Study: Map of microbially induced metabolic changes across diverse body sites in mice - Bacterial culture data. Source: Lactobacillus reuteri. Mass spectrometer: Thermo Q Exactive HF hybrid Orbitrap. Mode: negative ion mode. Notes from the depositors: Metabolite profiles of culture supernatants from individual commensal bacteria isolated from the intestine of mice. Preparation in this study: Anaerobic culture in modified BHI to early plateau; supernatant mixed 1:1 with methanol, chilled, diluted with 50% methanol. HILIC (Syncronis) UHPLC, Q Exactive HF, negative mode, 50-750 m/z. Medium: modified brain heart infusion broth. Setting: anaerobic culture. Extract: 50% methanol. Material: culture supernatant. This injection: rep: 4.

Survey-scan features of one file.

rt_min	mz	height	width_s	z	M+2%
2.80	89.009	2.5e4	4	-	-
2.80	89.042	1.9e4	4	-	-
2.80	89.018	1.9e4	4	-	-
2.81	89.018	1.9e4	8	-	-
2.81	198.022	1.5e4	3	-	-
2.83	89.031	2.1e4	8	-	-
2.83	100.914	1.8e4	18	-	-
2.83	244.027	1.3e4	4	-	-
2.84	161.045	2.9e4	16	-	-
2.84	100.926	2.0e4	4	-	-
2.84	89.042	1.8e4	3	-	-
2.84	89.017	1.8e4	6	-	-
2.85	89.006	1.9e4	4	-	-
2.87	216.087	3.2e4	12	-	-
2.89	176.038	8.9e4	14	1	-
2.89	89.028	2.4e4	8	-	-
2.89	89.018	2.4e4	8	-	-
2.89	229.036	1.9e4	13	-	-
2.89	184.043	1.5e4	13	-	-
2.89	260.078	1.4e4	20	-	-
2.90	89.009	9.0e4	5	-	-
2.90	116.035	4.0e4	17	-	-
2.90	313.048	1.8e4	13	-	-
2.90	100.952	1.7e4	16	-	-
2.91	198.022	3.5e4	9	1	-
2.92	197.056	1.1e5	16	1	-
2.92	182.027	1.3e4	11	-	-
2.93	244.027	2.8e4	10	-	-
2.93	155.873	2.7e4	23	-	-
2.93	89.017	2.0e4	3	-	-
2.93	89.018	1.7e4	4	-	-
2.94	83.025	9.4e4	17	-	-
2.94	89.031	2.0e4	8	-	-
2.96	89.040	1.1e5	4	-	-
2.96	89.009	2.1e4	4	-	-
2.98	89.029	3.3e4	4	-	-
2.98	89.019	3.1e4	6	-	-
2.99	100.914	1.4e4	9	-	-
2.99	240.977	1.3e4	58	-	-
3.00	105.989	9.8e4	60	-	-
3.00	83.025	8.7e4	4	-	-
3.00	188.055	6.5e4	21	1	-
3.03	89.008	8.1e4	4	-	-
3.03	89.009	4.2e4	3	-	-
3.04	90.028	1.8e4	28	-	-
3.04	182.045	1.7e4	19	-	-
3.05	89.009	1.1e5	3	-	-
3.06	89.018	1.9e4	4	-	-
3.06	100.926	1.5e4	3	-	-
3.07	83.025	8.7e4	6	-	-
3.09	89.029	2.4e4	4	-	-
3.10	89.019	2.6e4	6	-	-
3.11	89.031	1.9e4	9	-	-
3.12	89.029	2.7e4	12	-	-
3.13	89.009	7.4e4	4	-	-
3.13	89.019	2.2e4	5	-	-
3.13	85.999	1.5e4	32	-	-
3.16	89.040	3.6e4	5	-	-
3.16	244.075	1.9e4	31	1	-
3.18	89.008	9.6e4	3	-	-
3.18	138.019	3.0e4	9	-	-
3.18	89.017	2.5e4	8	-	-
3.18	186.954	2.4e4	36	-	-
3.18	106.041	1.4e4	11	-	-
3.19	160.061	2.0e4	14	-	-
3.19	88.800	1.4e4	3	-	-
3.20	217.011	6.9e4	8	1	9
3.20	312.119	4.9e4	7	1	-
3.20	339.116	3.7e4	6	1	-
3.20	144.066	1.8e4	48	-	-
3.21	188.092	4.0e4	7	-	-
3.21	147.044	3.9e4	7	-	-
3.21	184.934	3.3e4	19	-	-
3.21	277.068	2.1e4	7	-	-
3.21	250.071	1.8e4	5	-	-
3.21	147.029	1.7e4	9	-	-
3.21	100.914	1.3e4	4	-	-
3.21	183.113	1.3e4	11	-	-
3.21	85.065	1.2e4	5	-	-
3.22	103.040	7.4e4	10	-	-
3.22	196.022	3.7e4	7	-	-
3.22	334.100	3.5e4	7	1	-
3.22	100.926	3.2e4	10	-	-
3.22	172.985	2.8e4	6	-	-
3.22	152.961	2.3e4	34	-	-
3.22	182.027	1.8e4	5	-	-
3.22	272.053	1.2e4	7	-	-
3.23	124.001	4.0e4	6	-	-
3.23	169.025	3.9e4	6	-	-
3.23	234.975	2.2e4	4	-	-
3.23	295.090	2.0e4	6	-	-
3.23	190.949	1.9e4	4	-	-
3.23	191.007	1.8e4	6	-	-
3.23	136.051	1.6e4	10	-	-
3.23	69.009	1.5e4	3	-	-
3.23	154.959	1.3e4	23	-	-
3.23	144.990	1.3e4	5	-	-
3.24	89.030	4.7e4	3	-	-
3.24	111.019	3.3e4	4	-	-
3.24	89.018	3.0e4	7	-	-
